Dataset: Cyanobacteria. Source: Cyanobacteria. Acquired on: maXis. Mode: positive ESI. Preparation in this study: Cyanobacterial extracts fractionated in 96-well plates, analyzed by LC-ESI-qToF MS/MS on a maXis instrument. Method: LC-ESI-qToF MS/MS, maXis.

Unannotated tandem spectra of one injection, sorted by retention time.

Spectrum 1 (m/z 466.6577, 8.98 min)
# peak_mz  Relative
138.057  43
151.160  53
158.964  49
171.057  41
223.207  41
242.269  36
242.300  49
244.295  42
251.879  46
265.958  55
295.998  38
309.817  44
314.916  38
322.310  37
327.939  40
335.871  39
351.868  43
375.866  36
383.185  36
389.264  34
389.713  38
463.193  39
463.289  31
463.781  93
464.260  100
464.307  41
464.770  36

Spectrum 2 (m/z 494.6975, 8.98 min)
# peak_mz  Relative
128.074  29
158.967  46
185.883  31
199.174  41
220.936  36
226.949  100
232.132  40
242.278  32
270.314  30
288.923  26
294.931  35
349.156  31
362.918  26
416.230  43
435.199  38
462.397  36
473.393  43
476.398  31
492.296  28
492.800  61

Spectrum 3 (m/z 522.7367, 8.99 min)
# peak_mz  Relative
188.111  96
234.159  100
273.823  71
278.820  69
383.855  90
388.865  82
397.136  80
407.014  86
464.525  82
465.233  82
483.196  75
519.508  96
519.830  63
521.097  78
521.217  71

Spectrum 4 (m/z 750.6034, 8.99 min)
# peak_mz  Relative
161.086  8
177.121  6
212.141  8
226.955  13
256.931  8
258.151  5
265.034  6
341.944  8
359.217  5
368.241  7
403.202  9
409.326  6
440.211  6
441.339  6
466.535  7
601.327  7
617.323  6
653.313  9
654.325  6
655.288  6
658.771  5
685.349  6
688.812  7
698.339  6
701.123  7
705.476  6
709.378  100
710.304  8
710.387  27
711.365  36
711.387  35
711.498  6
712.380  21
713.384  7
733.473  6
747.887  6

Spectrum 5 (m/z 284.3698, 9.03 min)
# peak_mz  Relative
116.110  67
147.065  69
163.798  98
170.995  87
173.169  74
175.107  100
201.182  91
266.142  72
282.288  80

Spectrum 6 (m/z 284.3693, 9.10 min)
# peak_mz  Relative
143.106  56
161.059  60
163.144  75
201.041  62
217.103  58
223.107  68
232.995  74
247.232  51
249.254  50
262.286  50
263.009  56
265.248  72
267.210  100
282.177  57

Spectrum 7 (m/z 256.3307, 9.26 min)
# peak_mz  Relative
85.885  91
120.127  74
133.083  83
163.136  74
187.161  81
188.093  91
192.877  74
195.135  66
196.201  91
200.102  100
236.210  70
237.184  68
238.253  77
239.260  68
254.168  91

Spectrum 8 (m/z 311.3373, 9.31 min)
# peak_mz  Relative
153.016  89
161.114  100
235.174  83
272.255  96
273.303  77
309.140  94

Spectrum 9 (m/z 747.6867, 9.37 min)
# peak_mz  Relative
150.026  6
155.078  7
175.951  6
200.950  6
204.967  6
205.124  7
226.955  7
291.225  5
305.240  7
313.263  6
359.935  7
365.144  6
430.885  6
447.152  7
498.905  6
521.251  8
534.697  6
540.889  5
541.009  6
542.176  6
560.447  6
647.117  6
693.364  5
694.346  10
695.347  10
696.094  6
709.126  7
709.378  100
710.072  6
710.372  40
711.067  5
711.383  43
734.549  5
744.804  5
745.415  6
745.499  6

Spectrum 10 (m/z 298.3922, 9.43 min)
# peak_mz  Relative
86.101  5
115.968  4
162.983  3
173.860  3
184.892  3
213.028  4
233.969  4
238.255  4
247.204  4
256.263  100
257.267  18
258.263  5
260.023  3
283.171  5

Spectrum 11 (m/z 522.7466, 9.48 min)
# peak_mz  Relative
141.017  28
163.091  36
184.885  100
226.958  35
270.303  23
270.327  21
271.319  60
309.286  28
320.851  23
320.898  39
321.847  29
359.251  36
389.033  27
406.785  30
408.923  45
437.197  29
454.663  35
455.259  50
457.995  31
464.497  26
480.256  26
480.976  26
485.503  27
485.757  26
506.443  27
518.500  25
519.336  28
520.282  25
520.414  25
520.575  46

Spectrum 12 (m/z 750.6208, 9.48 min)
# peak_mz  Relative
180.991  5
195.027  5
226.948  8
241.094  4
265.181  4
270.963  4
331.158  5
335.073  4
338.992  4
340.055  4
385.252  5
400.318  5
416.319  5
424.269  4
466.787  4
616.539  5
653.315  8
674.151  4
693.347  10
695.330  4
695.456  4
696.354  4
699.402  4
702.378  4
709.261  5
709.378  100
709.562  4
710.056  4
710.385  63
710.544  4
711.233  4
711.372  53
712.152  4
712.375  26
713.380  6
714.096  4

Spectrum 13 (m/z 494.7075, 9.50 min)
# peak_mz  Relative
158.967  61
213.068  49
220.946  62
226.953  80
242.272  100
243.293  52
261.127  51
263.112  44
270.310  51
271.330  71
275.119  48
283.130  51
288.943  49
292.296  52
341.969  66
343.948  51
366.928  72
408.770  61
431.380  45
450.814  49
455.316  43
456.303  45
465.777  54
467.303  49
492.554  99

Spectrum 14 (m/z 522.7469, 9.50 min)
# peak_mz  Relative
168.141  38
172.075  44
184.891  37
185.898  54
231.949  51
254.064  56
257.111  48
270.317  100
271.319  36
300.910  46
304.903  52
311.255  43
320.870  44
329.108  41
371.953  41
381.255  44
399.148  52
424.867  52
453.865  40
464.515  38
497.217  41
515.564  58
517.309  46
518.183  43
518.949  44
520.409  56
520.572  41
521.150  33
522.752  33

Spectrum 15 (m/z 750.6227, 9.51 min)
# peak_mz  Relative
226.955  3
270.312  3
288.938  4
311.259  3
404.845  4
460.767  3
498.890  4
500.425  3
521.222  4
524.917  4
543.407  3
547.641  4
633.431  4
655.322  3
685.429  3
693.348  8
693.459  5
694.332  4
709.375  100
709.497  4
710.383  41
711.380  56
711.908  4
712.378  14
713.384  10
713.518  4
714.346  3
716.635  3
746.851  3

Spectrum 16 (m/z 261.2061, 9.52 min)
# peak_mz  Relative
103.035  54
111.075  68
126.125  56
258.274  62
259.078  54
259.118  100
259.202  75
259.240  54
259.269  50

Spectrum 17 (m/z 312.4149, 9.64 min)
# peak_mz  Relative
90.953  65
128.160  75
145.104  100
147.009  79
149.025  65
191.040  70
210.856  61
216.124  89
236.276  61
245.110  67
296.267  65
309.361  89
310.237  79
310.316  54

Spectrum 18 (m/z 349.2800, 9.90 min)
# peak_mz  Relative
122.094  63
144.102  58
184.100  61
198.933  60
215.984  100
221.082  82
347.131  90
347.168  79
347.218  68

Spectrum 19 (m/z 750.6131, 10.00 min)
# peak_mz  Relative
131.077  4
209.039  3
213.196  4
224.137  4
226.950  5
228.995  3
273.114  4
395.391  3
430.916  5
504.232  3
518.803  3
520.109  3
641.755  3
655.336  4
660.817  3
669.329  3
684.018  4
684.366  4
690.925  3
693.359  4
695.355  7
709.381  100
710.384  38
710.488  6
710.539  4
711.378  50
712.380  24
713.379  8
746.854  3
748.862  4

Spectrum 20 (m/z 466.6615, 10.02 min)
# peak_mz  Relative
158.961  42
170.185  50
184.890  57
215.260  59
226.952  40
242.289  61
243.278  43
258.143  51
264.932  51
265.960  48
329.922  39
338.382  44
373.230  41
390.260  42
401.152  47
441.064  54
450.293  54
455.960  56
459.147  53
463.725  47
463.776  100
464.213  49
464.265  54
464.309  41
464.359  46
464.458  52

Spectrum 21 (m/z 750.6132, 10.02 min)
# peak_mz  Relative
202.993  3
226.949  4
293.226  5
423.201  4
455.326  5
459.783  3
476.959  3
515.906  3
521.221  3
615.767  3
628.277  4
631.405  3
653.316  6
693.359  5
694.333  5
707.163  4
709.381  100
709.566  3
710.378  52
711.380  52
711.497  4
712.380  17
713.378  3
746.850  3

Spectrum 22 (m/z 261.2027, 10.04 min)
# peak_mz  Relative
117.966  39
132.997  43
157.969  43
170.003  40
190.899  49
216.146  66
259.078  37
259.116  100
259.280  89

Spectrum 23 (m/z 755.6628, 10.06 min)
# peak_mz  Relative
222.953  9
226.951  12
264.926  8
271.125  10
280.889  10
336.230  7
350.944  9
399.242  7
401.161  8
441.330  7
449.740  9
455.334  11
462.249  7
513.198  9
531.226  8
550.741  7
552.802  7
566.882  9
633.421  7
654.306  7
655.325  7
656.287  7
683.472  9
694.365  11
695.344  12
696.347  14
697.345  8
710.387  22
711.138  11
711.380  100
712.380  77
713.372  32
714.402  9
743.531  10
752.396  18
752.482  7

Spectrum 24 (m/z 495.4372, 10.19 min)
# peak_mz  Relative
95.085  17
158.964  18
221.940  16
226.952  100
242.291  31
282.915  17
294.940  18
295.180  17
334.392  15
362.921  42
407.175  18
408.959  15
424.490  22
430.915  24
448.174  15
461.075  15
462.293  15
463.775  18
466.994  16
474.323  22
478.923  18
487.942  17
492.239  17
492.278  18
492.544  16
493.440  28
493.548  22

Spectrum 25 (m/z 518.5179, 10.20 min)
# peak_mz  Relative
90.974  12
107.967  9
129.133  13
133.088  11
181.191  11
184.881  12
195.141  10
197.086  10
227.956  12
229.268  10
270.319  22
301.919  12
305.129  71
306.135  27
309.138  11
338.345  9
357.184  12
361.187  63
362.201  42
378.045  9
386.682  12
398.282  10
417.254  34
418.264  10
428.839  11
454.379  11
473.314  100
474.318  49
476.327  10
479.389  12
485.298  10
485.806  11
503.305  12
515.371  12
516.338  10
516.469  11

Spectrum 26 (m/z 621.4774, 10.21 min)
# peak_mz  Relative
104.030  36
135.111  36
148.112  35
150.129  91
150.155  33
151.134  39
174.928  32
226.957  33
231.185  37
239.238  34
240.134  37
257.088  38
346.866  32
420.870  48
430.943  41
447.235  35
461.249  35
462.230  32
473.228  33
507.281  40
519.258  38
530.568  42
545.256  44
546.283  34
552.200  32
561.292  100
562.287  42
563.305  34
581.507  38
602.587  39
617.935  41
618.411  48
618.598  41
618.969  39
619.398  78
619.500  37

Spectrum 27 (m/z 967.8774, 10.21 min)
# peak_mz  Relative
205.121  3
226.951  7
352.009  3
389.261  3
423.253  3
430.315  3
460.413  4
494.563  58
495.302  100
495.569  19
496.299  31
496.568  7
497.314  6
498.932  4
967.871  4

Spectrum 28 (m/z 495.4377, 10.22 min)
# peak_mz  Relative
155.068  17
158.967  40
217.112  28
222.905  19
226.948  100
242.279  22
256.272  18
272.942  18
278.273  18
312.327  20
312.383  26
313.316  21
358.893  17
361.222  17
362.929  19
366.410  19
374.799  25
383.087  23
395.207  20
403.122  21
407.946  17
413.272  19
440.219  19
452.892  20
455.134  18
475.347  21
476.219  21
479.817  19
484.999  25
492.555  31
493.324  24
493.552  30

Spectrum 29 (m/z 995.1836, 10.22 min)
# peak_mz  Relative
226.951  8
282.143  3
312.334  3
320.873  4
340.925  3
420.923  3
454.854  3
456.847  4
466.543  3
473.899  5
475.290  4
495.298  3
514.770  3
518.382  3
519.145  3
522.599  100
523.596  34
523.684  4
524.604  14
525.384  3
525.609  5
526.396  4
526.573  3
526.657  3
529.372  3
535.188  3
625.675  3
638.299  4
651.875  4
719.853  3
733.406  3
753.647  4
778.800  4
797.748  4
886.562  4
974.515  3

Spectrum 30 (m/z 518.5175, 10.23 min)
# peak_mz  Relative
60.016  16
204.042  25
226.951  20
242.939  18
243.935  20
244.915  18
249.060  16
249.316  26
256.298  18
265.972  20
269.142  19
270.321  19
298.980  18
304.965  18
305.128  50
361.189  100
362.187  28
363.214  17
381.275  16
388.869  24
413.274  20
417.256  33
418.258  16
435.162  18
451.367  21
452.379  19
473.184  21
473.316  96
474.320  93
475.125  24
475.347  34
485.789  23
486.280  29
515.354  29
515.805  24
516.121  16

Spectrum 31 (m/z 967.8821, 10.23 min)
# peak_mz  Relative
158.968  7
201.965  9
226.950  20
237.245  7
284.910  7
294.945  9
302.929  9
362.934  7
379.916  6
401.948  8
404.929  6
465.997  7
474.293  6
474.336  9
480.514  7
481.151  6
490.510  9
492.545  7
494.565  100
495.297  46
495.572  22
496.324  8
496.530  7
496.567  7
497.310  7
498.523  8
521.878  11
525.370  8
540.893  7
556.877  10
557.868  7
573.341  7
578.574  6
635.362  7
897.783  7
914.529  9

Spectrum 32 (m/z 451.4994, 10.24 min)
# peak_mz  Relative
171.165  18
272.978  19
283.177  18
349.186  15
381.229  15
381.302  14
406.252  22
408.984  17
413.268  100
414.262  26
415.265  18
416.348  20
425.061  15
445.206  15
448.298  15
448.386  14
448.786  14
449.178  14
449.250  16
449.340  27
449.503  14

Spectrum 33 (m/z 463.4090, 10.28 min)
# peak_mz  Relative
90.972  84
127.111  77
158.965  62
164.917  77
179.105  68
184.889  62
226.947  82
242.243  79
243.938  68
259.951  68
286.298  71
315.792  62
326.888  71
352.166  77
357.025  68
379.299  100
382.273  91
393.208  66
421.262  80
446.049  68
457.097  64
461.237  66
461.294  95
461.459  80
461.767  89

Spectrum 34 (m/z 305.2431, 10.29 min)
# peak_mz  Relative
113.058  92
123.112  77
149.018  96
182.997  83
186.117  68
303.084  85
303.145  72
303.212  100
305.243  91

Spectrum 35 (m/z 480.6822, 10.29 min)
# peak_mz  Relative
133.088  46
139.901  53
154.044  50
167.099  58
171.008  54
221.122  55
228.256  66
230.239  63
254.291  46
256.257  100
257.253  50
257.305  51
258.275  61
259.848  46
282.312  53
305.163  57
312.280  51
325.827  47
411.142  62
413.272  64
435.348  50
441.274  36
457.948  50
464.502  54
474.790  51
478.535  46

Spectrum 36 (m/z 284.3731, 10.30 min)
# peak_mz  Relative
72.081  93
109.101  63
146.072  64
149.004  63
168.176  64
213.020  75
216.915  64
219.053  88
242.077  73
243.068  66
257.199  100
266.280  61

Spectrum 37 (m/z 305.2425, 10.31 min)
# peak_mz  Relative
133.951  64
186.837  80
192.998  75
225.174  80
303.101  64
303.155  100

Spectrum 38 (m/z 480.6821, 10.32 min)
# peak_mz  Relative
185.030  54
210.127  44
214.024  43
243.286  42
254.281  48
256.268  53
258.280  80
270.970  49
282.318  100
297.153  38
338.392  37
379.184  53
389.159  43
395.140  56
411.204  51
414.491  37
424.712  37
425.180  53
441.298  28
448.764  38
462.448  37
463.882  38
464.500  43
465.474  42
465.504  44
475.039  37
477.307  28
477.358  42
478.311  35
478.432  38
478.533  39

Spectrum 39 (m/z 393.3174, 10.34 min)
# peak_mz  Relative
149.026  100
226.954  44
255.222  39
291.817  59
333.160  40
376.295  40
391.129  37
391.215  40
391.252  42

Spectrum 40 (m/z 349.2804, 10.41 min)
# peak_mz  Relative
129.992  96
158.970  75
189.844  90
214.959  100
218.179  71
226.936  77
247.103  83
288.928  73
347.108  85
347.156  73
347.348  79
